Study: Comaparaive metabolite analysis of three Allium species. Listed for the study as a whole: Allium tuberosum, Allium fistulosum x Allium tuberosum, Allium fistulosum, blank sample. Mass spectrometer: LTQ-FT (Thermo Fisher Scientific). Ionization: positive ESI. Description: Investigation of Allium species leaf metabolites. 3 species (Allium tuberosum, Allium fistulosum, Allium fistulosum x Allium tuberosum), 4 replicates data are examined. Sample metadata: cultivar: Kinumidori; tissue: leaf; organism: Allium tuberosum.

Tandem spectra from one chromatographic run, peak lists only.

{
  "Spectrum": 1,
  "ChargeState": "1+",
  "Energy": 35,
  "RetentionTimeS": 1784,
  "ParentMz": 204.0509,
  "ms2": [[159.161, 15.83], [161.076, 16.08], [163.036, 14.50], [167.913, 44.41], [168.849, 16.00], [174.038, 23.51], [176.194, 100.00], [177.050, 67.24], [183.130, 40.06], [195.104, 15.93]]
}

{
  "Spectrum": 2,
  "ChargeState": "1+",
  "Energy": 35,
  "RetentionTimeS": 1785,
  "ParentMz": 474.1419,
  "ms2": [[224.996, 2.40], [301.842, 3.73], [310.010, 1.98], [388.114, 3.84], [408.759, 2.03], [427.421, 6.41], [428.067, 31.52], [432.997, 100.00], [455.392, 5.44], [456.402, 2.20]]
}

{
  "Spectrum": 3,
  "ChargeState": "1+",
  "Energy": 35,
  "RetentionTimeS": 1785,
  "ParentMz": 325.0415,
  "ms2": [[212.239, 3.30], [268.138, 100.00], [269.216, 10.85], [282.135, 1.42]]
}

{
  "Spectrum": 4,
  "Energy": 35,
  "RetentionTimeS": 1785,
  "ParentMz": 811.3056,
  "ms2": [[665.991, 13.20], [680.074, 51.27], [681.058, 15.15], [722.321, 11.11], [723.062, 20.51], [724.944, 6.19], [736.600, 100.00], [737.570, 13.57], [788.154, 18.13], [793.534, 5.62]]
}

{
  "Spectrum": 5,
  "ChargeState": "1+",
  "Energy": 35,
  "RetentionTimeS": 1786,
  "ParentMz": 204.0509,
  "ms2": [[119.075, 23.96], [156.059, 10.90], [163.035, 18.33], [167.145, 27.37], [168.113, 19.95], [172.990, 31.20], [174.936, 22.22], [175.984, 100.00], [176.982, 58.15], [182.155, 17.50]]
}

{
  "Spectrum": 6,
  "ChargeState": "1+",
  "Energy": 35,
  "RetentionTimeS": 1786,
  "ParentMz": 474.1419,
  "ms2": [[225.223, 2.25], [255.806, 2.62], [302.046, 2.65], [368.241, 2.32], [388.078, 2.99], [427.997, 26.44], [432.509, 7.51], [433.124, 100.00], [455.205, 4.97], [456.201, 3.76]]
}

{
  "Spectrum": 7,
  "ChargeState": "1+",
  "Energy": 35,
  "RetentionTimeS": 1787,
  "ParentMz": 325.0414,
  "ms2": [[212.096, 2.86], [213.199, 1.01], [268.168, 100.00], [269.129, 20.56], [282.151, 2.81], [307.079, 1.90]]
}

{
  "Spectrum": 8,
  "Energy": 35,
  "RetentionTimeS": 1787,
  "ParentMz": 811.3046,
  "ms2": [[665.965, 17.11], [680.066, 76.37], [681.083, 31.40], [722.406, 20.83], [723.138, 48.51], [725.014, 10.76], [736.355, 79.00], [737.033, 100.00], [787.870, 17.96], [788.539, 14.82]]
}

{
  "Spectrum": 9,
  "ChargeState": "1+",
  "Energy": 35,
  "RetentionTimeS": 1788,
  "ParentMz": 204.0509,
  "ms2": [[121.120, 19.29], [133.172, 46.73], [147.150, 100.00], [161.160, 15.28], [166.141, 24.66], [169.013, 27.42], [170.221, 25.42], [175.087, 17.04], [176.057, 56.49], [176.997, 70.95]]
}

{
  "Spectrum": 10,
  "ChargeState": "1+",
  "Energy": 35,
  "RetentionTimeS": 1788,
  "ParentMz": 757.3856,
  "ms2": [[378.949, 38.72], [497.202, 46.09], [554.442, 63.13], [571.095, 41.14], [587.155, 49.95], [594.858, 96.68], [695.293, 51.71], [710.587, 39.09], [713.243, 69.43], [739.406, 100.00]]
}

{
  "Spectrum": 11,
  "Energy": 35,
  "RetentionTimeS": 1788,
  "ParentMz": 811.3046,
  "ms2": [[388.947, 13.64], [666.010, 13.82], [680.047, 72.17], [681.055, 28.49], [722.412, 20.47], [723.124, 49.66], [725.136, 10.35], [736.277, 86.23], [737.038, 100.00], [788.035, 25.54]]
}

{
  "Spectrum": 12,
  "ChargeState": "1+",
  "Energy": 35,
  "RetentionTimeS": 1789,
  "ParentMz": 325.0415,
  "ms2": [[212.096, 3.62], [268.132, 100.00], [269.105, 20.20], [279.090, 1.00], [282.123, 2.43], [307.149, 1.10], [308.341, 1.02]]
}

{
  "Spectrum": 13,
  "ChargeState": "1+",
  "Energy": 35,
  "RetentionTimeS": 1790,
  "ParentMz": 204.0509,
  "ms2": [[121.130, 22.19], [132.974, 36.25], [158.066, 14.88], [161.153, 27.49], [162.155, 15.39], [175.052, 23.29], [175.982, 100.00], [177.069, 39.84], [179.161, 17.27], [194.794, 29.69]]
}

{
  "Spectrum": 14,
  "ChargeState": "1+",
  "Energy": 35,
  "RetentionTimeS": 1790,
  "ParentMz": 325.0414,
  "ms2": [[212.131, 2.79], [213.204, 1.12], [268.207, 100.00], [269.276, 18.41], [279.024, 1.34], [281.278, 1.36], [282.141, 1.61], [307.295, 1.29]]
}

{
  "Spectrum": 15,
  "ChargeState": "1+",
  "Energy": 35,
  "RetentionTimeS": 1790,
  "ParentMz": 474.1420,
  "ms2": [[301.996, 6.68], [368.450, 2.19], [386.064, 1.37], [391.866, 1.31], [418.105, 1.34], [427.958, 42.33], [433.131, 100.00], [455.140, 1.95], [455.987, 4.13], [458.265, 1.72]]
}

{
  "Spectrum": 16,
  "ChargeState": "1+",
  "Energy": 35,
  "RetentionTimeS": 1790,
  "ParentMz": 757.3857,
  "ms2": [[447.194, 55.81], [457.044, 32.28], [509.276, 38.70], [559.261, 61.47], [577.691, 49.66], [594.933, 100.00], [671.455, 33.67], [713.186, 82.96], [725.237, 36.94], [739.205, 65.04]]
}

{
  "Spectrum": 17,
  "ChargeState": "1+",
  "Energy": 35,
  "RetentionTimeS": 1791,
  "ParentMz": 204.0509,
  "ms2": [[81.116, 18.73], [121.067, 22.28], [133.087, 68.07], [161.203, 79.79], [168.118, 27.49], [170.099, 19.62], [176.127, 100.00], [177.016, 44.90], [188.819, 27.54], [193.902, 19.30]]
}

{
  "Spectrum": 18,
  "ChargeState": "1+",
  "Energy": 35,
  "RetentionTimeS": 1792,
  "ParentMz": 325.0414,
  "ms2": [[163.058, 20.91], [212.136, 2.68], [268.159, 100.00], [269.186, 20.10], [279.013, 3.22], [282.102, 1.70], [293.330, 1.83], [297.136, 1.23], [307.161, 4.30]]
}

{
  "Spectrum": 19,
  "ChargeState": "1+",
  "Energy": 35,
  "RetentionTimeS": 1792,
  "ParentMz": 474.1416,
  "ms2": [[276.065, 1.36], [301.955, 1.52], [309.693, 1.78], [311.910, 1.97], [368.258, 1.13], [428.068, 11.53], [432.996, 100.00], [455.230, 1.34], [456.205, 2.20]]
}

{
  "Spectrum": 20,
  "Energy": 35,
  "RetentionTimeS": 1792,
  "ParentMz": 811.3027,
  "ms2": [[666.035, 10.79], [680.072, 46.02], [681.052, 12.27], [723.109, 17.96], [736.596, 100.00], [737.525, 16.33], [788.109, 15.55], [793.221, 6.74], [794.069, 5.39], [801.835, 6.21]]
}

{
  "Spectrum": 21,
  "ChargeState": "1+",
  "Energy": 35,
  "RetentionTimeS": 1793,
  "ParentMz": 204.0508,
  "ms2": [[133.161, 31.03], [147.124, 62.94], [159.173, 14.36], [161.118, 16.05], [162.074, 23.66], [163.055, 30.93], [166.093, 17.68], [176.008, 100.00], [176.826, 20.50], [182.952, 19.08]]
}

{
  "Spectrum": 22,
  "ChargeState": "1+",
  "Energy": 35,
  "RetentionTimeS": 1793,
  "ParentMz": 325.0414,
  "ms2": [[163.063, 2.02], [212.137, 2.77], [268.185, 100.00], [269.251, 18.09], [279.038, 2.23], [282.155, 2.42], [307.213, 1.70], [317.278, 1.09]]
}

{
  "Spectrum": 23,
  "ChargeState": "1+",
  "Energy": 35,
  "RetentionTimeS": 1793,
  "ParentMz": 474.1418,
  "ms2": [[256.115, 1.99], [301.905, 1.69], [309.894, 1.97], [312.121, 1.39], [353.013, 1.05], [387.270, 1.12], [389.079, 1.44], [428.168, 13.20], [433.035, 100.00], [456.163, 2.73]]
}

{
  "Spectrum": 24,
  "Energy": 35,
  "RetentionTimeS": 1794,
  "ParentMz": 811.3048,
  "ms2": [[665.800, 6.96], [666.485, 7.94], [680.092, 46.22], [681.033, 14.75], [722.321, 7.23], [723.121, 13.26], [727.707, 6.24], [736.587, 100.00], [737.391, 16.54], [788.154, 19.46]]
}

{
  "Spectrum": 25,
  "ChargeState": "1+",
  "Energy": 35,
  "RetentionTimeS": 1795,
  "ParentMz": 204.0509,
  "ms2": [[95.076, 11.91], [140.058, 11.12], [148.186, 18.23], [159.937, 11.10], [163.024, 18.84], [165.917, 11.10], [176.156, 100.00], [177.193, 36.21], [178.000, 12.55], [183.222, 23.23]]
}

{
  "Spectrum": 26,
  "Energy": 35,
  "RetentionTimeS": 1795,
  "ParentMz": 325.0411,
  "ms2": [[212.115, 3.22], [213.136, 1.24], [268.132, 100.00], [269.199, 18.75], [279.018, 3.11]]
}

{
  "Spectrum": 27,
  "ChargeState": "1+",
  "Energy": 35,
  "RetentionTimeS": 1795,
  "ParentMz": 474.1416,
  "ms2": [[310.022, 7.20], [368.211, 2.94], [385.084, 3.53], [385.850, 3.20], [393.179, 3.87], [428.146, 18.85], [432.959, 100.00], [455.094, 3.87], [456.096, 9.39], [458.095, 3.56]]
}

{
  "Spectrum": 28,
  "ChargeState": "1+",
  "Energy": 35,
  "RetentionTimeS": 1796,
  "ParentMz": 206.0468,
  "ms2": [[160.065, 1.05], [165.053, 1.85], [177.943, 1.95], [191.071, 100.00], [193.004, 8.98], [194.233, 1.76], [198.017, 1.25]]
}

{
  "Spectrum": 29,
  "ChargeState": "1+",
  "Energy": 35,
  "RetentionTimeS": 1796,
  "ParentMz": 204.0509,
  "ms2": [[147.144, 100.00], [162.043, 18.16], [162.961, 17.31], [165.975, 18.37], [168.135, 19.52], [176.221, 60.74], [177.031, 69.09], [185.958, 24.62], [189.158, 46.95], [192.097, 51.81]]
}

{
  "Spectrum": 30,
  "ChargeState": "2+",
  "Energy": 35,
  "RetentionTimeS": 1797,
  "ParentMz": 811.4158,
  "ms2": [[666.126, 22.86], [680.079, 70.90], [680.923, 14.00], [722.646, 22.67], [736.403, 100.00], [737.052, 88.48], [788.124, 32.98], [793.625, 15.60], [1164.524, 26.86], [1165.510, 19.64]]
}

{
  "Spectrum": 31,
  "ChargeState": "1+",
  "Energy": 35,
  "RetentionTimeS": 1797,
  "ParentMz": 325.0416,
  "ms2": [[212.130, 2.99], [268.178, 100.00], [269.195, 12.95], [279.075, 4.25], [307.215, 1.47], [308.972, 1.29]]
}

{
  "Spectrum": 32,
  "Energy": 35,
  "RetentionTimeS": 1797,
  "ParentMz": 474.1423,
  "ms2": [[309.844, 25.34], [311.981, 16.10], [384.780, 6.49], [386.087, 20.73], [387.021, 7.48], [428.068, 22.61], [433.086, 100.00], [456.047, 17.26], [458.055, 16.27], [458.974, 7.78]]
}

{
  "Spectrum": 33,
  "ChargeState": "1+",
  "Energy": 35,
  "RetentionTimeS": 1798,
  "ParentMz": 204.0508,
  "ms2": [[121.148, 33.45], [132.053, 46.22], [139.903, 39.55], [147.187, 36.13], [163.126, 48.97], [166.173, 75.63], [168.064, 35.40], [174.008, 38.84], [176.085, 81.30], [177.084, 100.00]]
}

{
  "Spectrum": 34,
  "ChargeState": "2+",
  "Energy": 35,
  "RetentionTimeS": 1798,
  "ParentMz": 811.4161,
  "ms2": [[680.072, 81.59], [680.996, 14.88], [722.609, 21.61], [736.325, 91.85], [737.054, 100.00], [788.063, 29.83], [793.248, 12.35], [1065.500, 12.48], [1164.531, 28.81], [1165.546, 17.03]]
}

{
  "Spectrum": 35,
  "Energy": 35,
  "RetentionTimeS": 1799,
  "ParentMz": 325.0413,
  "ms2": [[212.073, 2.97], [268.158, 100.00], [269.158, 11.76], [279.143, 3.20], [281.159, 1.07], [282.148, 1.52], [307.176, 1.37], [309.170, 1.27]]
}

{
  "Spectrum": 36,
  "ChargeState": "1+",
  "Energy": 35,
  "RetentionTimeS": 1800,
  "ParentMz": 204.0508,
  "ms2": [[130.129, 52.83], [131.902, 29.10], [159.821, 27.32], [162.924, 32.81], [169.061, 39.04], [176.065, 100.00], [176.883, 49.05], [183.078, 46.39], [185.915, 67.38], [189.172, 37.94]]
}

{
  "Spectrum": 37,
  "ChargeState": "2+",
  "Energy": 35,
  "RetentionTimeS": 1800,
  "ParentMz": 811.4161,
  "ms2": [[666.030, 25.00], [679.832, 50.49], [680.556, 44.80], [722.497, 16.41], [736.341, 93.75], [736.986, 100.00], [788.092, 31.76], [801.785, 13.39], [1164.494, 25.88], [1165.533, 15.42]]
}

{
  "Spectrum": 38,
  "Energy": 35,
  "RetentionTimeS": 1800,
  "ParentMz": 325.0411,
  "ms2": [[212.156, 2.99], [268.147, 100.00], [269.133, 12.37], [279.055, 5.83], [281.049, 1.86], [307.202, 1.63], [309.038, 1.50]]
}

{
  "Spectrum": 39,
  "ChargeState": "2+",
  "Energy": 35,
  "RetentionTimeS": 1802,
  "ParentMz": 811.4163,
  "ms2": [[666.069, 18.52], [679.811, 49.68], [680.498, 47.41], [722.629, 16.52], [736.321, 100.00], [737.083, 92.68], [788.164, 32.03], [801.694, 11.25], [1164.602, 26.27], [1165.583, 17.58]]
}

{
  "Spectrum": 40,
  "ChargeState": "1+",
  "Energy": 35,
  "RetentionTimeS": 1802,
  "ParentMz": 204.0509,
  "ms2": [[162.818, 44.73], [166.098, 30.18], [168.185, 52.59], [169.113, 28.49], [176.037, 82.52], [177.124, 100.00], [181.000, 48.27], [188.181, 24.48], [188.902, 29.98], [192.806, 24.90]]
}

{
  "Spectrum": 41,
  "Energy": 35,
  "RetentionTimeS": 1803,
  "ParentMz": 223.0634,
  "ms2": [[207.058, 100.00], [208.958, 6.74]]
}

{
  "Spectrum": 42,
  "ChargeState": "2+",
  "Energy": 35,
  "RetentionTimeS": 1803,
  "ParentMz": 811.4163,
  "ms2": [[665.771, 8.62], [680.091, 45.70], [722.641, 12.50], [736.585, 100.00], [737.532, 18.37], [787.862, 13.09], [788.554, 12.76], [801.819, 8.30], [1164.518, 14.12], [1165.534, 9.91]]
}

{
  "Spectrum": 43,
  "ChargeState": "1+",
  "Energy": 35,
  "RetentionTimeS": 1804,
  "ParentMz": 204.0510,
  "ms2": [[140.069, 30.00], [147.122, 34.81], [148.006, 37.96], [162.875, 59.28], [168.886, 33.69], [175.048, 42.41], [176.173, 81.54], [177.012, 100.00], [178.977, 29.35], [192.222, 61.38]]
}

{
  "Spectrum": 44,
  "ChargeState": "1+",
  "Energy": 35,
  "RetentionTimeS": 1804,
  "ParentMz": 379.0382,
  "ms2": [[310.051, 30.88], [311.037, 100.00]]
}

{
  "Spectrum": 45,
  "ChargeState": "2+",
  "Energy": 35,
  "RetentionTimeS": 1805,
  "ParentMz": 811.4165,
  "ms2": [[666.099, 11.55], [680.095, 48.97], [681.043, 7.19], [722.700, 11.92], [736.571, 100.00], [737.558, 14.26], [787.918, 8.91], [788.579, 10.41], [1164.596, 15.25], [1165.555, 8.80]]
}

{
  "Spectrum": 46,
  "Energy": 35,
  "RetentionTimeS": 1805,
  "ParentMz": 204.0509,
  "ms2": [[140.055, 12.10], [168.132, 13.11], [169.151, 27.51], [174.069, 16.80], [176.016, 100.00], [176.901, 44.92], [183.213, 14.83], [184.133, 15.26], [192.815, 17.65], [195.108, 13.68]]
}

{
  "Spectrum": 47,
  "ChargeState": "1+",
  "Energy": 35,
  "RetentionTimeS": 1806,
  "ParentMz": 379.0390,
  "ms2": [[309.953, 31.71], [310.966, 100.00]]
}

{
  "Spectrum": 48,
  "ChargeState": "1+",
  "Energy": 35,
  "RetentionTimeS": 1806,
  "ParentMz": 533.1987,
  "ms2": [[371.067, 20.10], [447.298, 30.13], [487.186, 16.43], [489.192, 100.00], [502.069, 16.02], [514.459, 16.50], [515.078, 77.78], [517.338, 50.98], [518.063, 29.49], [523.842, 20.50]]
}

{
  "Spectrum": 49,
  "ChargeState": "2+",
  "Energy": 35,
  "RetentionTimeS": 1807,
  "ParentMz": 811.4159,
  "ms2": [[666.513, 8.09], [680.045, 49.37], [681.015, 8.83], [722.411, 9.21], [736.572, 100.00], [737.522, 18.32], [787.879, 9.48], [788.538, 9.02], [1164.533, 17.72], [1165.532, 10.70]]
}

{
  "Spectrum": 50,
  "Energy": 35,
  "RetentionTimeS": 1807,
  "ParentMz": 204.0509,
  "ms2": [[133.090, 29.91], [137.956, 27.86], [158.038, 9.63], [161.038, 22.91], [166.019, 23.17], [166.982, 10.71], [168.027, 12.73], [176.007, 100.00], [176.973, 50.63], [189.125, 18.80]]
}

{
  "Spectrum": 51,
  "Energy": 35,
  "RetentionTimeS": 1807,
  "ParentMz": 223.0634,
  "ms2": [[207.069, 100.00], [208.969, 7.27]]
}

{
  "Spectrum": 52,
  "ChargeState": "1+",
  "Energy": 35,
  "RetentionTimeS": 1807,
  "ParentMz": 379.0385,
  "ms2": [[310.002, 35.62], [310.986, 100.00]]
}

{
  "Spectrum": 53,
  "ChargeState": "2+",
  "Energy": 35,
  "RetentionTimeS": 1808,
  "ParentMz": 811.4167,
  "ms2": [[666.074, 16.67], [679.857, 42.19], [680.575, 41.33], [722.603, 26.61], [736.321, 100.00], [737.074, 84.91], [788.130, 35.69], [793.239, 13.40], [1164.523, 23.02], [1165.546, 15.76]]
}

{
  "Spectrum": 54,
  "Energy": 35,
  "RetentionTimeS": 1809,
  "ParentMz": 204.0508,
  "ms2": [[109.054, 10.47], [162.171, 9.05], [168.021, 17.00], [168.985, 13.81], [173.106, 8.15], [173.807, 16.19], [175.998, 100.00], [176.906, 25.34], [179.148, 10.40], [192.131, 14.12]]
}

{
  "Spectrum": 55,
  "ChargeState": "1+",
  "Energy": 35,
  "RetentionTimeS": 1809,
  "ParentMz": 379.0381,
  "ms2": [[310.122, 38.53], [311.028, 100.00]]
}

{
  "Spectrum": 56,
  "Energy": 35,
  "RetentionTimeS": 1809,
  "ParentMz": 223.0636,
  "ms2": [[207.049, 100.00], [209.007, 7.07]]
}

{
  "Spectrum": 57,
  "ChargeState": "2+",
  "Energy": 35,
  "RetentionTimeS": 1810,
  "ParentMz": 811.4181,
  "ms2": [[666.046, 10.81], [679.804, 26.03], [680.512, 29.10], [722.366, 8.04], [723.109, 7.81], [736.584, 100.00], [737.558, 13.83], [788.162, 20.48], [1164.553, 15.84], [1165.562, 8.21]]
}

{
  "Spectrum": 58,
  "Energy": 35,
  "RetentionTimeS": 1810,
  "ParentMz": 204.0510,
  "ms2": [[121.125, 10.75], [131.961, 19.10], [158.118, 21.94], [161.208, 21.47], [163.062, 16.20], [176.113, 100.00], [177.028, 34.11], [183.212, 13.55], [185.979, 8.67], [193.176, 19.25]]
}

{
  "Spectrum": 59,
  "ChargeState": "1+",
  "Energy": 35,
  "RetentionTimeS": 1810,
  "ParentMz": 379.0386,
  "ms2": [[309.965, 30.88], [310.979, 100.00]]
}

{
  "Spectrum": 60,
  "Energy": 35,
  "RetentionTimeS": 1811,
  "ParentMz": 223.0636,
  "ms2": [[207.036, 100.00], [209.082, 7.57]]
}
